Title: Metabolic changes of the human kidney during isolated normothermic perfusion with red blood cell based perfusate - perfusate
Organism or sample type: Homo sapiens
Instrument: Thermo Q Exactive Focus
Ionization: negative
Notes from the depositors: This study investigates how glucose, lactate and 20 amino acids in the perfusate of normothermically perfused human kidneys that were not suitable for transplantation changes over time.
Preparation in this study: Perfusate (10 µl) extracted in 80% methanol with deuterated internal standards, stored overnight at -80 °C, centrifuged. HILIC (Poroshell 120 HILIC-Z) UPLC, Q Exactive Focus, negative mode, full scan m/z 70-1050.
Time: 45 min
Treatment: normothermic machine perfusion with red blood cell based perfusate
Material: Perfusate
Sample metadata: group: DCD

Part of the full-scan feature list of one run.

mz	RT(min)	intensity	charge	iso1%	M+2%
316.778	0.31	1.9e7	1	33	10
134.894	0.31	1.4e7	-	-	-
416.704	0.31	7.6e6	1	41	15
399.701	0.31	3.3e6	1	41	14
314.784	0.31	2.9e6	1	19	-
516.629	0.31	1.9e6	1	54	27
414.709	0.31	1.5e6	1	37	-
135.895	0.31	1.4e6	1	5	27
499.626	0.31	9.8e5	-	-	-
132.900	0.31	7.3e5	-	-	-
500.626	0.31	7.0e5	1	38	14
149.108	0.31	6.0e5	1	12	-
260.860	0.31	5.7e5	1	20	-
256.846	0.31	5.6e5	-	-	-
514.635	0.31	5.4e5	1	42	-
397.706	0.31	5.2e5	1	43	-
215.846	0.31	3.8e5	-	-	-
700.475	0.31	3.6e5	1	54	18
299.775	0.31	3.5e5	1	32	-
599.551	0.31	3.3e5	-	-	-
616.553	0.31	3.1e5	1	56	40
497.632	0.31	2.9e5	1	47	-
234.820	0.32	6.7e6	-	-	-
235.820	0.32	1.4e6	-	-	-
699.475	0.32	3.8e5	-	-	-
236.817	0.32	2.3e6	-	-	-
232.825	0.32	6.4e5	-	-	-
237.817	0.32	5.2e5	-	-	-
183.934	0.32	3.8e5	-	-	-
214.135	0.32	3.8e5	-	-	-
186.103	0.33	2.3e6	1	11	-
159.939	0.33	5.5e5	-	-	-
206.942	0.33	3.3e5	-	-	-
182.093	0.33	9.2e5	1	10	-
200.119	0.33	7.4e5	1	14	-
394.756	0.33	4.2e5	1	39	-
214.071	0.33	3.1e5	-	-	-
73.029	0.35	1.3e6	-	-	-
147.093	0.36	1.1e6	-	-	-
294.831	0.36	2.2e6	1	25	-
160.935	0.36	1.4e6	-	-	-
94.980	0.48	1.5e6	-	-	-
82.030	0.49	2.1e6	-	-	-
194.906	0.74	2.7e6	-	-	-
195.905	0.79	4.0e5	-	-	-
239.067	1.04	8.5e5	1	9	-
259.028	1.08	5.6e5	1	9	4
230.996	1.10	6.5e6	1	8	4
293.179	1.10	7.0e5	1	13	4
151.040	1.10	3.2e5	1	9	-
265.147	1.11	2.5e6	1	11	4
339.199	1.14	1.4e6	1	19	4
325.184	1.14	3.2e6	1	20	4
311.168	1.15	3.0e6	1	17	4
115.007	1.15	1.3e6	-	-	-
187.007	1.15	1.1e6	1	6	4
243.899	1.15	5.2e5	-	-	-
117.004	1.15	4.8e5	-	-	-
133.077	1.15	4.1e5	-	-	-
297.152	1.16	9.2e5	1	15	4
155.874	1.21	3.0e5	-	-	-
238.077	1.23	3.2e5	2	24	-
314.078	1.29	1.0e6	-	-	-
241.101	1.31	7.0e6	1	11	4
112.985	1.31	4.2e5	-	-	-
224.061	1.37	1.5e6	2	22	-
230.996	1.39	2.6e6	-	-	-
151.040	1.39	9.7e5	-	-	-
225.062	1.41	2.0e6	-	-	-
396.348	1.41	6.3e5	-	-	-
327.232	1.42	9.0e5	1	20	-
205.159	1.43	3.8e5	1	17	-
123.056	1.43	3.0e5	-	-	-
304.235	1.45	5.8e5	-	-	-
371.065	1.46	7.1e5	1	25	15
377.236	1.46	6.4e5	-	-	-
163.087	1.46	7.3e5	-	-	-
187.007	1.46	6.6e5	-	-	-
303.232	1.47	2.8e6	-	-	-
166.040	1.47	8.7e5	1	8	-
149.009	1.47	6.2e5	-	-	-
109.040	1.47	5.7e5	-	-	-
309.279	1.47	4.2e5	1	25	-
281.248	1.48	6.7e7	1	20	-
283.263	1.48	4.7e7	1	20	2
279.232	1.48	2.9e7	1	19	-
239.059	1.48	1.2e7	1	2	9
165.040	1.48	9.0e6	1	4	6
223.028	1.48	4.1e6	-	-	-
269.248	1.48	1.6e6	1	17	-
351.220	1.48	1.0e6	1	17	-
267.232	1.48	7.4e5	1	22	-
138.013	1.48	5.6e5	-	-	-
379.251	1.48	4.9e5	-	-	-
224.027	1.48	4.9e5	-	-	-
343.284	1.48	4.8e5	1	25	40
341.269	1.48	4.7e5	1	30	-
301.217	1.48	3.9e5	-	-	-
305.248	1.48	3.7e5	-	-	-
225.025	1.48	3.7e5	-	-	-
315.057	1.48	3.4e5	-	-	-
311.295	1.48	3.1e5	-	-	-
255.232	1.48	1.2e8	1	17	1
253.217	1.48	1.5e7	1	15	-
313.078	1.48	5.2e6	-	-	-
277.217	1.48	2.6e6	1	19	-
299.026	1.48	2.0e6	-	-	-
315.253	1.48	1.7e6	1	22	28
297.046	1.48	1.5e6	-	-	-
240.058	1.48	1.4e6	1	10	8
373.044	1.48	9.1e5	1	27	16
149.072	1.48	8.2e5	1	10	-
315.074	1.48	6.9e5	1	16	-
241.039	1.48	5.9e5	-	-	-
241.144	1.48	4.8e5	1	18	-
511.473	1.48	4.6e5	1	38	-
301.238	1.48	4.5e5	1	18	-
327.253	1.48	4.1e5	1	20	-
349.073	1.48	3.7e5	-	-	-
537.488	1.48	3.7e5	1	34	-
447.063	1.48	3.6e5	1	40	27
277.144	1.49	5.1e6	1	17	1
241.217	1.49	2.0e6	1	15	-
510.610	1.49	7.8e5	1	28	-
313.385	1.49	6.7e5	-	-	-
350.358	1.49	5.7e5	1	16	-
250.111	1.49	4.1e5	-	-	-
337.235	1.49	3.7e5	1	16	-
300.025	1.49	3.4e5	-	-	-
254.371	1.50	9.3e7	1	15	1
253.364	1.50	2.1e7	-	-	-
227.201	1.50	6.5e6	1	14	-
314.391	1.50	3.0e6	1	15	11
252.358	1.50	2.8e6	-	-	-
225.185	1.50	6.2e5	1	16	-
213.186	1.50	2.9e5	-	-	-
251.352	1.50	2.8e5	-	-	-
171.139	1.50	2.7e6	1	11	-
293.175	1.50	2.6e6	1	16	-
199.170	1.50	2.1e6	1	12	-
225.007	1.50	1.4e6	-	-	-
297.243	1.50	1.1e6	1	17	-
169.123	1.50	5.4e5	-	-	-
300.376	1.50	4.9e5	1	16	-
171.102	1.50	3.9e5	-	-	-
269.212	1.50	3.7e5	-	-	-
215.128	1.50	3.4e5	-	-	-
509.748	1.50	3.4e5	1	35	-
185.154	1.50	3.1e5	-	-	-
299.258	1.50	3.0e5	-	-	-
336.373	1.50	3.0e5	-	-	-
548.181	1.50	2.9e5	1	34	-
238.342	1.50	2.8e5	-	-	-
157.123	1.51	1.0e7	1	10	-
187.134	1.51	5.4e6	1	10	-
129.055	1.51	4.2e6	1	5	-
271.227	1.51	6.3e5	1	20	-
185.118	1.51	5.0e5	-	-	-
595.493	1.51	4.9e5	1	36	-
167.020	1.51	3.9e5	-	-	-
593.478	1.51	3.9e5	1	35	-
467.374	1.51	3.0e5	1	35	-
233.038	1.51	2.9e5	-	-	-
516.155	1.51	3.4e6	1	26	3
151.051	1.51	3.4e5	-	-	-
133.050	1.52	3.7e5	-	-	-
166.054	1.52	1.2e6	1	6	-
166.983	1.53	3.1e5	-	-	-
346.099	1.54	4.8e6	1	12	7
286.078	1.54	2.0e6	-	-	-
141.017	1.55	7.6e6	1	4	1
84.009	1.55	5.4e5	-	-	-
157.872	1.56	3.1e5	-	-	-
155.874	1.59	5.1e5	-	-	-
299.045	1.62	8.8e5	1	10	5
141.092	1.62	1.6e6	1	8	-
157.087	1.62	1.6e6	1	8	-
113.097	1.63	6.6e5	1	8	-
159.102	1.65	5.8e7	1	9	-
242.176	1.65	3.3e5	1	13	-
319.212	1.65	3.3e5	1	17	-
234.975	1.65	2.9e5	-	-	-
89.024	1.67	4.8e5	-	-	-
146.965	1.68	2.4e6	-	-	-
132.867	1.73	8.1e5	-	-	-
134.865	1.73	6.0e5	-	-	-
243.899	1.73	6.0e5	-	-	-
189.861	1.75	6.9e5	-	-	-
191.857	1.75	5.7e5	-	-	-
216.880	1.75	4.7e5	-	-	-
134.894	1.81	1.0e7	-	-	-
136.891	1.81	3.0e6	-	-	-
135.894	1.81	1.1e6	-	-	-
132.900	1.81	6.2e5	-	-	-
149.072	1.85	4.6e5	-	-	-
115.006	1.89	1.3e6	1	4	36
182.093	1.89	7.5e5	1	9	-
119.947	1.89	5.6e5	-	-	-
169.017	1.90	3.2e5	-	-	-
108.996	1.90	3.2e5	-	-	-
172.957	1.91	5.6e5	-	-	-
116.921	1.91	2.7e5	-	-	-
130.944	1.92	1.7e6	-	-	-
132.923	1.92	3.3e5	-	-	-
115.920	1.93	2.4e6	-	-	-
156.001	1.93	3.0e5	-	-	-
155.001	1.95	6.2e6	1	2	3
225.110	1.95	2.7e5	1	9	-
239.095	1.96	4.2e5	1	8	-
339.198	1.96	2.8e5	1	22	19
255.090	1.96	3.7e5	-	-	-
265.147	1.97	3.1e5	1	13	-
303.232	1.99	6.2e5	1	20	-
325.183	1.99	5.2e5	1	20	-
281.248	1.99	1.7e7	1	19	-
165.019	1.99	1.4e6	1	9	-
377.235	1.99	9.6e5	1	22	-
114.934	1.99	6.8e5	-	-	-
118.926	1.99	4.3e5	-	-	-
136.034	1.99	3.2e5	-	-	-
116.928	2.00	1.5e7	-	-	-
279.232	2.00	7.0e6	1	18	-
87.008	2.00	3.0e6	1	3	-
117.928	2.00	1.7e6	1	7	-
80.917	2.00	7.4e5	-	-	-
78.919	2.00	6.9e5	-	-	-
224.061	2.00	6.4e5	2	22	-
317.224	2.00	5.8e5	1	18	31
121.031	2.00	5.1e5	-	-	-
345.280	2.00	3.8e5	1	23	-
375.219	2.00	3.5e5	1	23	-
311.294	2.00	3.1e5	1	25	-
283.263	2.00	3.0e7	1	20	2
379.251	2.00	1.5e6	1	19	-
269.248	2.00	1.2e6	1	21	-
319.240	2.00	8.3e5	1	21	35
277.216	2.00	6.0e5	1	17	-
311.168	2.00	5.2e5	1	18	-
267.232	2.00	3.9e5	1	24	-
337.235	2.00	3.2e5	1	22	-
255.232	2.01	6.1e7	1	17	1
253.217	2.01	5.3e6	1	16	-
351.219	2.01	2.9e6	1	17	2
291.209	2.01	8.3e5	1	19	30
315.253	2.01	7.9e5	1	27	95
225.007	2.01	3.9e5	-	-	-
330.918	2.01	3.7e5	1	25	41
511.472	2.01	2.8e5	1	48	-
254.370	2.01	2.8e7	1	14	1
253.364	2.01	6.2e6	-	-	-
241.217	2.01	2.1e6	1	14	-
151.051	2.01	1.3e6	1	7	-
350.358	2.01	1.1e6	1	19	-
252.358	2.01	7.9e5	-	-	-
314.391	2.01	7.6e5	1	19	51
278.994	2.01	3.9e5	-	-	-
227.201	2.02	4.6e6	1	12	-
94.980	2.02	1.2e6	-	-	-
130.957	2.02	8.6e5	-	-	-
115.040	2.02	3.9e5	-	-	-
132.954	2.02	3.2e5	-	-	-
217.061	2.02	3.2e5	-	-	-
322.054	2.02	3.3e6	1	7	36
199.170	2.02	7.2e5	1	15	-
277.144	2.03	9.5e5	1	15	-
380.012	2.03	3.3e5	-	-	-
171.138	2.04	1.1e6	1	11	-
157.123	2.05	9.9e6	1	9	-
115.007	2.05	1.2e6	-	-	-
129.055	2.06	5.4e6	1	6	1
203.128	2.06	6.5e5	-	-	-
293.175	2.06	4.5e5	1	18	-
143.107	2.06	8.8e7	1	9	-
135.894	2.08	1.6e6	-	-	-
113.097	2.12	3.9e5	-	-	-
129.092	2.13	6.9e5	1	7	-
185.118	2.13	2.9e5	-	-	-
195.905	2.17	3.3e5	1	7	-
141.092	2.18	3.9e6	1	8	-
194.905	2.18	2.1e6	-	-	-
187.133	2.25	1.4e6	1	10	-
115.076	2.27	6.4e5	-	-	-
299.045	2.35	5.4e6	1	10	4
255.055	2.35	1.1e6	1	9	-
134.865	2.36	5.0e5	-	-	-
195.079	2.68	1.4e6	-	-	-
197.076	2.71	4.1e5	-	-	-
279.039	2.96	1.1e6	-	-	-
281.036	2.96	3.3e5	1	11	-
516.155	3.05	9.6e5	1	27	-
552.132	3.07	8.7e5	1	25	35
151.026	3.11	5.5e6	-	-	-
152.029	3.17	2.9e5	-	-	-
135.031	3.20	2.6e7	-	-	-
171.008	3.20	6.7e6	-	-	-
173.005	3.20	2.3e6	1	5	-
92.025	3.20	3.3e5	-	-	-
136.028	3.24	2.9e5	-	-	-
172.011	3.25	3.6e5	-	-	-
136.034	3.27	1.2e6	-	-	-
94.925	3.31	9.0e5	-	-	-
125.946	3.31	5.2e5	-	-	-
140.976	3.32	2.6e6	-	-	-
72.943	3.32	1.3e6	-	-	-
208.934	3.32	5.5e5	-	-	-
92.928	3.32	1.3e6	-	-	-
89.969	3.32	7.4e5	-	-	-
106.923	3.32	2.9e5	-	-	-
108.920	3.33	2.9e5	-	-	-
193.979	3.35	1.2e6	-	-	-
330.918	3.36	4.1e5	-	-	-
197.973	3.38	7.9e5	-	-	-
142.973	3.41	2.7e6	-	-	-
195.976	3.41	1.6e6	-	-	-
144.970	3.41	9.5e5	-	-	-
87.972	3.41	9.7e5	-	-	-
70.946	3.42	1.5e6	-	-	-
123.949	3.42	4.9e5	-	-	-
252.941	3.44	4.4e5	-	-	-
198.954	3.45	4.0e5	-	-	-
158.939	3.47	8.7e5	-	-	-
164.839	3.55	7.9e5	-	-	-
162.842	3.55	7.5e5	-	-	-
166.835	3.58	3.3e5	-	-	-
220.971	3.59	6.4e5	-	-	-
96.970	3.61	1.3e6	-	-	-
174.964	3.62	6.5e5	-	-	-
98.967	3.62	4.8e5	-	-	-
150.025	3.63	2.0e6	-	-	-
159.939	3.63	4.7e5	-	-	-
148.028	3.64	5.7e6	-	-	-
160.935	3.65	1.7e6	-	-	-
238.912	3.65	3.5e5	-	-	-
131.035	3.69	4.7e5	1	6	-
131.071	3.74	6.3e6	1	6	-
135.971	3.80	4.2e5	-	-	-
146.046	3.88	3.8e5	-	-	-
203.129	3.90	3.9e5	-	-	-
135.894	3.94	1.7e6	-	-	-
132.900	3.96	9.0e5	-	-	-
134.894	3.97	1.6e7	-	-	-
112.051	3.97	1.3e7	-	-	-
136.891	3.97	4.6e6	-	-	-
175.047	3.97	4.3e5	-	-	-
137.892	3.97	4.1e5	-	-	-
113.055	4.03	5.4e5	-	-	-
125.024	4.07	1.7e6	-	-	-
119.947	4.10	4.8e5	-	-	-
178.051	4.26	1.2e6	-	-	-
146.028	4.63	3.1e5	-	-	-
194.906	4.81	1.0e6	-	-	-
101.024	4.92	3.1e5	-	-	-
267.073	4.93	9.4e5	1	10	-
146.966	5.01	2.5e6	-	-	-
147.092	5.39	1.2e6	-	-	-
146.983	5.39	4.8e5	-	-	-
185.012	5.41	3.9e5	-	-	-
171.027	5.45	9.7e5	-	-	-
89.002	5.47	2.8e5	-	-	-
201.038	5.50	1.6e6	-	-	-
288.986	5.50	2.8e5	-	-	-
89.047	5.51	2.7e5	-	-	-
170.082	5.53	4.3e5	-	-	-
89.024	5.54	8.6e7	1	3	1
187.042	5.54	1.9e7	1	6	1
186.045	5.54	4.5e6	-	-	-
179.056	5.54	2.9e6	1	6	-
158.072	5.54	9.1e5	-	-	-
161.913	5.54	3.3e5	-	-	-
376.110	5.62	4.4e5	-	-	-
135.895	5.62	4.0e5	-	-	-
89.046	5.62	2.8e5	-	-	-
201.057	6.61	3.3e5	-	-	-
243.899	6.67	7.6e5	-	-	-
103.040	6.82	3.0e6	-	-	-
277.073	7.25	3.6e5	-	-	-
73.029	7.36	8.1e5	-	-	-
186.103	7.48	1.7e6	-	-	-
278.981	7.57	7.7e5	1	11	-
225.061	7.69	5.6e5	1	9	-
215.033	7.71	8.5e6	1	6	-
242.051	7.71	5.3e6	-	-	-
217.030	7.74	2.8e6	1	6	-
367.105	7.76	7.8e5	-	-	-
101.024	7.81	7.0e5	-	-	-
143.035	7.81	6.8e5	-	-	-
359.119	7.82	6.5e5	1	15	-
113.024	7.82	6.3e5	-	-	-
239.077	7.83	5.7e6	1	9	-
243.055	7.83	3.3e5	-	-	-
249.095	7.84	3.1e5	1	8	-
222.076	7.85	5.1e5	-	-	-
161.045	7.87	1.1e6	-	-	-
186.100	7.87	3.4e5	-	-	-
179.056	7.90	9.3e6	-	-	-
269.087	7.92	4.6e5	-	-	-
180.059	7.93	6.2e5	-	-	-
246.121	7.96	4.2e5	-	-	-
369.120	8.05	1.8e6	-	-	-
368.124	8.05	4.3e5	-	-	-
